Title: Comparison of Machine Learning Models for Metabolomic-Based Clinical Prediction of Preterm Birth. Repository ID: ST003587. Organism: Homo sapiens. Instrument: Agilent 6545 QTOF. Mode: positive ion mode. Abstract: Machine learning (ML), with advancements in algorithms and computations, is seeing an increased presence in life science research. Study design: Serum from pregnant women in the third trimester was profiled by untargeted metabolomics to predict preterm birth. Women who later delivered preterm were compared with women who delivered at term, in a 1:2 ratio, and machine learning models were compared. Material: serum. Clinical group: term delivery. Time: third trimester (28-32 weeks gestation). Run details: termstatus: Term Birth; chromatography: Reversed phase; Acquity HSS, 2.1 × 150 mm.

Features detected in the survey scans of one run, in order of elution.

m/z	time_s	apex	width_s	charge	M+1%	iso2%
622.390	574	1.5e3	12	-	-	-
209.153	574	8.4e2	4	-	-	-
323.182	574	5.8e2	6	-	-	-
566.321	575	1.7e3	6	1	29	-
291.647	575	1.2e3	5	-	-	-
458.812	575	1.9e3	12	-	-	-
383.166	575	8.0e2	4	-	-	-
622.890	576	1.1e3	12	-	-	-
373.197	576	9.2e2	5	-	-	-
619.911	576	6.6e2	12	2	68	-
377.192	576	9.9e2	4	-	-	-
347.161	576	9.1e2	4	-	-	-
284.331	577	1.2e3	11	-	-	-
462.292	577	8.4e2	10	-	-	-
365.191	577	5.9e2	8	-	-	-
459.313	577	9.1e2	11	2	34	-
899.588	577	5.5e2	15	-	-	-
279.156	577	9.9e2	4	-	-	-
271.137	577	7.1e2	5	-	-	-
168.577	577	6.6e2	3	-	-	-
437.300	578	8.7e2	12	-	-	-
313.097	578	1.1e3	4	-	-	-
250.180	578	9.0e2	14	-	-	-
285.101	578	7.8e2	3	-	-	-
367.208	578	7.8e2	3	-	-	-
439.235	578	6.0e2	3	-	-	-
500.273	578	2.3e3	3	1	22	-
572.435	578	1.1e3	9	-	-	-
485.309	578	9.0e2	5	-	-	-
311.126	578	8.9e2	4	-	-	-
547.283	578	8.8e2	3	-	-	-
548.277	578	6.2e2	3	-	-	-
600.878	579	1.4e3	9	-	-	-
258.624	579	1.3e3	3	2	35	-
359.218	579	1.3e3	3	-	-	-
363.177	579	1.1e3	4	-	-	-
367.171	579	6.9e2	4	-	-	-
235.168	579	5.9e2	4	-	-	-
291.231	579	2.2e3	3	1	23	-
179.106	579	1.6e3	3	-	-	-
335.218	579	1.4e3	4	-	-	-
123.044	579	8.1e2	3	-	-	-
597.898	579	9.5e2	9	-	-	-
428.285	579	7.4e2	9	2	50	-
600.376	580	2.2e3	10	1	26	-
347.218	580	1.2e3	4	-	-	-
270.623	580	7.7e2	4	-	-	-
605.385	580	7.0e2	8	1	45	-
436.799	580	2.0e3	9	-	-	-
524.274	580	1.1e3	3	-	-	-
425.213	580	8.7e2	4	-	-	-
578.363	581	2.5e3	14	2	61	-
140.068	581	1.7e3	3	-	-	-
303.647	581	7.1e2	5	2	56	-
576.386	582	7.0e2	13	-	-	-
627.297	582	1.6e3	6	-	-	-
325.670	582	5.4e2	6	-	-	-
255.193	582	2.3e3	6	1	16	-
619.256	582	8.5e2	6	-	-	-
855.563	583	1.3e3	10	1	43	-
289.631	583	1.3e3	5	-	-	-
546.796	583	1.0e3	4	2	108	-
600.278	583	9.8e2	6	-	-	-
550.302	583	8.0e2	5	2	59	-
271.657	583	6.5e2	6	-	-	-
621.280	583	5.7e2	7	-	-	-
610.308	583	3.5e3	4	1	26	-
801.987	583	3.3e3	3	2	85	-
288.633	583	3.3e3	5	2	31	-
287.633	583	1.8e3	6	2	33	-
558.293	583	1.7e3	4	1	46	-
604.290	583	1.5e3	6	1	37	-
548.298	583	1.3e3	4	2	58	-
798.978	583	1.3e3	3	2	97	-
575.885	583	1.1e3	14	-	-	-
200.201	583	1.1e3	4	-	-	-
564.304	583	5.4e2	6	-	-	-
287.131	583	1.9e3	6	1	31	-
567.369	583	5.3e2	10	-	-	-
811.537	584	2.6e3	9	-	-	-
558.794	584	5.5e2	3	1	51	-
813.985	584	1.0e3	4	2	94	-
551.312	584	2.1e3	4	2	60	-
560.296	584	5.9e2	3	-	-	-
563.312	584	5.7e2	5	2	57	-
810.978	584	5.3e2	3	2	90	-
812.540	585	8.8e2	9	1	34	-
972.575	585	8.6e2	3	1	54	-
628.297	585	5.8e2	7	-	-	-
219.196	587	1.5e3	4	-	-	-
414.786	587	1.3e3	14	2	42	-
326.377	587	1.2e3	5	1	22	-
556.350	587	3.3e3	13	-	-	-
554.373	587	8.9e2	12	2	46	-
236.222	587	7.1e2	5	-	-	-
140.068	587	1.6e3	5	-	-	-
417.263	588	4.3e3	15	2	41	-
273.110	588	2.6e3	5	-	-	-
327.213	588	8.1e2	3	-	-	-
325.176	588	7.0e2	4	-	-	-
695.436	588	5.9e2	16	-	-	-
339.190	588	5.6e2	5	-	-	-
307.166	588	1.5e3	3	1	20	-
553.872	588	1.5e3	13	-	-	-
454.291	589	1.1e3	4	1	37	-
511.250	589	7.7e2	5	-	-	-
352.199	589	5.6e2	4	-	-	-
347.161	589	8.9e2	5	-	-	-
556.851	589	1.9e3	12	2	34	-
279.195	590	1.8e3	4	-	-	-
528.409	590	8.5e2	9	-	-	-
437.193	590	9.8e2	5	-	-	-
392.773	590	6.1e2	9	2	56	-
767.511	590	3.4e3	12	-	-	-
531.859	590	1.9e3	11	1	21	-
762.555	591	7.3e2	12	-	-	-
295.189	591	6.0e2	4	-	-	-
391.164	591	1.4e3	3	-	-	-
673.423	591	9.7e2	12	-	-	-
456.612	591	6.8e2	8	-	-	-
315.231	591	6.0e2	4	-	-	-
768.514	591	1.3e3	11	1	23	-
263.198	592	1.3e3	5	-	-	-
319.224	592	7.3e2	10	-	-	-
737.500	592	1.6e3	8	1	34	-
471.287	592	6.1e2	12	3	68	-
339.179	592	6.0e2	6	-	-	-
532.360	593	1.1e3	13	-	-	-
673.924	593	7.7e2	12	-	-	-
456.947	593	5.6e2	9	-	-	-
339.213	594	2.7e3	3	1	18	-
510.347	594	1.3e3	13	-	-	-
268.148	594	1.0e3	5	-	-	-
513.327	594	1.1e3	10	-	-	-
373.237	595	1.0e3	5	-	-	-
267.647	595	4.0e3	4	-	-	-
651.911	595	1.0e3	13	2	42	-
501.332	595	7.7e2	13	-	-	-
509.846	596	2.4e3	12	1	20	-
651.410	597	1.7e3	12	-	-	-
218.106	597	8.7e2	4	-	-	-
317.208	597	8.8e2	5	-	-	-
177.080	597	6.5e2	4	-	-	-
649.434	597	6.2e2	11	-	-	-
422.247	597	6.0e2	4	-	-	-
274.180	597	2.0e3	4	1	17	-
315.195	597	1.7e3	4	1	23	-
400.125	597	1.6e3	3	1	22	24
332.138	597	1.3e3	3	-	-	-
718.529	597	1.0e3	10	-	-	-
197.594	597	1.0e3	3	-	-	-
349.168	598	1.6e3	3	2	41	-
206.603	598	7.1e2	4	-	-	-
350.167	598	7.1e2	3	-	-	-
221.117	598	6.9e2	4	-	-	-
321.239	598	5.8e2	19	-	-	-
489.339	598	3.5e3	7	-	-	-
249.184	598	2.7e3	5	1	14	-
215.106	598	2.7e3	5	-	-	-
332.221	598	2.4e3	4	1	21	-
421.746	598	1.1e3	4	-	-	-
368.218	598	8.5e2	4	-	-	-
408.122	598	6.0e2	4	-	-	-
203.107	598	5.9e2	4	-	-	-
161.096	598	3.2e3	4	-	-	-
328.179	598	3.1e3	3	2	40	-
194.593	598	2.8e3	5	2	25	-
670.314	598	1.5e3	3	1	36	-
449.148	598	1.4e3	5	1	27	-
165.054	598	7.1e2	5	-	-	-
142.976	598	5.9e2	18	-	-	-
639.385	598	5.8e2	4	-	-	-
206.102	599	2.5e3	5	-	-	-
546.354	599	1.2e3	5	1	29	-
101.949	599	9.0e2	18	-	-	-
648.931	599	7.1e2	11	-	-	-
297.240	599	6.9e2	4	-	-	-
393.158	599	2.8e3	4	1	19	-
269.138	599	7.9e2	4	-	-	-
215.608	599	6.9e2	4	-	-	-
370.258	599	1.6e3	4	1	27	-
209.117	599	6.6e2	4	-	-	-
957.630	600	6.2e2	8	-	-	-
319.187	600	6.1e2	6	-	-	-
423.198	600	5.7e2	6	-	-	-
626.919	600	1.0e3	11	-	-	-
570.355	600	6.7e2	5	-	-	-
437.212	600	5.4e2	4	-	-	-
490.812	600	3.9e3	11	-	-	-
487.833	600	2.4e3	12	1	18	-
627.420	601	6.4e2	13	-	-	-
629.397	601	2.4e3	11	2	67	-
476.274	602	3.4e3	4	1	20	-
539.318	602	2.8e3	5	-	-	-
400.722	602	7.6e2	3	2	47	-
157.083	602	7.1e2	18	-	-	-
246.624	602	9.6e2	4	-	-	-
498.256	602	5.5e2	3	-	-	-
261.182	603	6.9e2	9	-	-	-
488.335	603	1.4e3	11	-	-	-
